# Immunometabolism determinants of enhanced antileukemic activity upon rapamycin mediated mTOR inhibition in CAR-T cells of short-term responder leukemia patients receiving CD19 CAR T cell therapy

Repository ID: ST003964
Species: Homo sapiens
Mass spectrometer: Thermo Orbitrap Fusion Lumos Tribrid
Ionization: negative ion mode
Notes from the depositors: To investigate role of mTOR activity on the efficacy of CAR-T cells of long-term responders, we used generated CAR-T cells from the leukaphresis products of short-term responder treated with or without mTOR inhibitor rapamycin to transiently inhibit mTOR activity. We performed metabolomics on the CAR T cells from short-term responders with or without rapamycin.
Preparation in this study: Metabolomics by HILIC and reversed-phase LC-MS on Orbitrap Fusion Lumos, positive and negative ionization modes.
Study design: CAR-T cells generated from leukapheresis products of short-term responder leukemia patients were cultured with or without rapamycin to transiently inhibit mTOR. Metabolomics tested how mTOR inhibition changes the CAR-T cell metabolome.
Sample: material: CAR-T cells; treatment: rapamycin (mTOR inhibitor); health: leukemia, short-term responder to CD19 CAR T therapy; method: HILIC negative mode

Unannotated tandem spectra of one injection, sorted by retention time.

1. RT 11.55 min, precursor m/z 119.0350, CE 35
59.014 100

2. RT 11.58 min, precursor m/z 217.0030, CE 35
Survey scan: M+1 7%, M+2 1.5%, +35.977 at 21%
59.014 100
174.992 7

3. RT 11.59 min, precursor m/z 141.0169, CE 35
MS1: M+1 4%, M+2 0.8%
59.014 100

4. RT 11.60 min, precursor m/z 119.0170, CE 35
59.014 100

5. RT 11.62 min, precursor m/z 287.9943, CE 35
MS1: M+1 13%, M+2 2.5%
59.014 100
143.952 4
203.973 4
227.973 2

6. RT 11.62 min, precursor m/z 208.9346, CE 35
41.998 13
44.998 85
48.914 8
59.014 100
68.996 98
112.985 30
127.001 18
142.992 11
154.947 25

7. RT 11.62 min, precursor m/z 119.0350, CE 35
59.014 100

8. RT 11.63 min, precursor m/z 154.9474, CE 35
59.014 100
154.947 2

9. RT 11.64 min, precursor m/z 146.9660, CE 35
61.988 100

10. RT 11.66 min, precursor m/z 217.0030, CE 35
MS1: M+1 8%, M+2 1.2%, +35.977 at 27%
59.014 100
174.992 7

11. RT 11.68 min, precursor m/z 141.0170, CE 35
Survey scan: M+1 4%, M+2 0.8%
59.014 100

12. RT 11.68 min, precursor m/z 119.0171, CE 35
59.014 100

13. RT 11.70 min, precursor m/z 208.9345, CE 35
44.998 75
59.014 100
68.995 88
69.102 10
98.100 10
112.985 40
127.001 22
154.947 16

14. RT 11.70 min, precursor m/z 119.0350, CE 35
59.014 100

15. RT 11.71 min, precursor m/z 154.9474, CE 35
59.014 100
154.947 2

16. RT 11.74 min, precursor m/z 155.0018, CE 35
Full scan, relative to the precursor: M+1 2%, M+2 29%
59.014 100

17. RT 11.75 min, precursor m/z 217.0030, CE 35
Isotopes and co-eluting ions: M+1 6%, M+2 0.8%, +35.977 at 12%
59.014 100
174.992 6

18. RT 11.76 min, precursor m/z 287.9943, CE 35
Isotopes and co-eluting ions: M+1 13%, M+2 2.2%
59.014 100
143.952 4
203.973 3

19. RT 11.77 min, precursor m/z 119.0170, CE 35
59.014 100

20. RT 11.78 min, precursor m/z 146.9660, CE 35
61.988 100

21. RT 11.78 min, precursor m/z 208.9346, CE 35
44.998 85
59.014 82
68.995 100
92.995 12
112.985 27
127.001 15
137.028 10
154.947 28
163.070 11

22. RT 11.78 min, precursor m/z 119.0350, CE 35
59.014 100

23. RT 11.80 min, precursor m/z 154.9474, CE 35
59.014 100
154.947 3

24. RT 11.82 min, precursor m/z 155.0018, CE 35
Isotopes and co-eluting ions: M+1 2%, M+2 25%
59.014 100

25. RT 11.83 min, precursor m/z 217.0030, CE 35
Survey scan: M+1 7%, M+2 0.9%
59.014 100
174.992 7

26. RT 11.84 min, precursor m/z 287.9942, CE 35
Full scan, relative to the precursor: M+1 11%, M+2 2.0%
59.014 100
143.952 3
203.973 3

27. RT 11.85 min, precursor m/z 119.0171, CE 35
59.014 100

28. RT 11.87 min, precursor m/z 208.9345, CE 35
44.998 19
59.014 27
61.988 12
68.995 100
71.963 8
79.957 18
95.999 10
112.985 31
114.027 20
154.948 9

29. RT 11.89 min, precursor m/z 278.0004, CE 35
61.988 28
74.024 29
104.035 100

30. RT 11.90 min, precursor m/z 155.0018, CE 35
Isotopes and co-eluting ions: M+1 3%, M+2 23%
59.014 100

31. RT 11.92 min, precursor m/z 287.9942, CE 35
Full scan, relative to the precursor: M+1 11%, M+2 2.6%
59.014 100
143.952 4
203.973 3
227.973 2

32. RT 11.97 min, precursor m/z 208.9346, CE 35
44.998 14
59.014 20
68.995 39
79.957 100
80.965 17
87.068 5
92.995 6
93.973 7
97.066 5
112.985 16
136.007 14
154.947 9

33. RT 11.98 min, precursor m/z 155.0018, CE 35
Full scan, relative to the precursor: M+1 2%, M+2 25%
59.014 100

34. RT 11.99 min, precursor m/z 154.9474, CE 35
59.014 100

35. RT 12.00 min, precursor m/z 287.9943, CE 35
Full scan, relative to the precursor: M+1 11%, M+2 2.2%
59.014 100
143.952 4
203.973 3
227.973 2

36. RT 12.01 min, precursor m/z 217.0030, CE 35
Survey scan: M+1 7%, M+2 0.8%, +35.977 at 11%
59.014 100
174.992 7
217.003 2

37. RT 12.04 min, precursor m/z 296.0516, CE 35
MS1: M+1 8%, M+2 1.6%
61.988 4
78.959 100
140.011 89
152.995 25
214.048 70

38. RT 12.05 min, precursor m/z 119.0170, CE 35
59.014 100

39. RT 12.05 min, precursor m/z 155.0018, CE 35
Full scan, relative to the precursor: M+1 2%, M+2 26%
59.014 100

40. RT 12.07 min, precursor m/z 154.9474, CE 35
59.014 100
154.947 2

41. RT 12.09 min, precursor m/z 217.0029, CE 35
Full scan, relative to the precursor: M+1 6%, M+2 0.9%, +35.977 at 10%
59.014 100
174.992 8

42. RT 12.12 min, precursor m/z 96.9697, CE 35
76.970 31
78.959 100
78.965 28
94.980 11
96.969 5

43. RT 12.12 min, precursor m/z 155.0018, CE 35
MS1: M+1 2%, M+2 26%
59.014 100

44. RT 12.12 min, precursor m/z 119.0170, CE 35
59.014 100

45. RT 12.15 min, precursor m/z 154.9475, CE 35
59.014 100
154.947 3

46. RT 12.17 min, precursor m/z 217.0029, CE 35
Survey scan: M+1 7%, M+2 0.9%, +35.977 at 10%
59.014 100
96.969 2
174.992 6

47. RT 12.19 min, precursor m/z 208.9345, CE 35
44.998 26
59.014 34
68.995 100
92.996 9
108.093 8
112.985 38
121.029 13
142.131 9
154.947 22
178.963 7

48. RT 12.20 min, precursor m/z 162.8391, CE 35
59.014 63
61.988 100
73.029 54
84.958 53
91.019 60
104.861 56
119.050 66

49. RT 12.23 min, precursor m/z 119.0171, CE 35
59.014 100

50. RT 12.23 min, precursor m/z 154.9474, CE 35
59.014 100
154.947 3

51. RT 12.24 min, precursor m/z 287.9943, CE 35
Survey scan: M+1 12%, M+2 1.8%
59.014 100
143.952 4
203.972 3
233.924 2

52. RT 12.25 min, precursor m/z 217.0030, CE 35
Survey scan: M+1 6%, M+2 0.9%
59.014 100
78.959 3
96.969 2
174.992 6

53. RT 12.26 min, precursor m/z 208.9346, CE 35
44.998 21
59.014 27
68.995 100
78.959 7
79.957 13
92.996 7
112.985 32
129.960 7
154.947 18

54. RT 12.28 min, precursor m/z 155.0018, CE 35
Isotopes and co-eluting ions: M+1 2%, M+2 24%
59.014 100

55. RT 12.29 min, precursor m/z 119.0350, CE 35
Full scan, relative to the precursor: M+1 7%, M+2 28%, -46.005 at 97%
59.014 100

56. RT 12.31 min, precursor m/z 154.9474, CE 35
59.014 100
154.947 3

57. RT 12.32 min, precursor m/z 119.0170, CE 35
59.014 100

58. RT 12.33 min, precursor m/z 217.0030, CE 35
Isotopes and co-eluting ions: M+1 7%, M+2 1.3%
59.014 100
78.959 3
96.969 3
174.992 6

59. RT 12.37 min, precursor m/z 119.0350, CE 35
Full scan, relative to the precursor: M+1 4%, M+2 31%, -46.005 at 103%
59.014 100

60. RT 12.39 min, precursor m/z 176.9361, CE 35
78.959 100
158.925 3

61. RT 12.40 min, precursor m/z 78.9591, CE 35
62.964 4
78.959 100

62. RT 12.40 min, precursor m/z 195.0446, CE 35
112.015 19
113.021 47
114.027 33
132.038 5
158.925 20
176.028 2
176.936 100
177.034 2
195.045 81

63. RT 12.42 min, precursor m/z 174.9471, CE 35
78.959 100

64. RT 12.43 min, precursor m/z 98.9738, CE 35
78.959 37
80.963 100
98.974 7

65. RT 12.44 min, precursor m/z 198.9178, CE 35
78.959 100
80.963 2

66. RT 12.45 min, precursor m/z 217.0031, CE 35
59.014 19
78.959 85
96.969 100

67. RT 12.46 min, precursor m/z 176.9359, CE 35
78.959 100
158.925 3

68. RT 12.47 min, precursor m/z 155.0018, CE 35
59.014 100

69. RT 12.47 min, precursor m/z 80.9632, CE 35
44.353 6
49.754 6
54.407 6
55.061 6
56.663 6
57.058 6
60.535 6
62.477 7
80.963 100

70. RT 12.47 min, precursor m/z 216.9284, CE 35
59.014 21
78.959 91
96.969 100

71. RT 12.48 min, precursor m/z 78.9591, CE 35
62.964 4
78.959 100

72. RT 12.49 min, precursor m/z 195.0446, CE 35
78.959 94
89.021 4
96.969 100
113.021 3
114.027 2

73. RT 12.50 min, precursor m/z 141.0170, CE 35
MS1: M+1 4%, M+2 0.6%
59.014 100

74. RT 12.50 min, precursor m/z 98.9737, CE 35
78.959 41
80.963 100
98.974 8
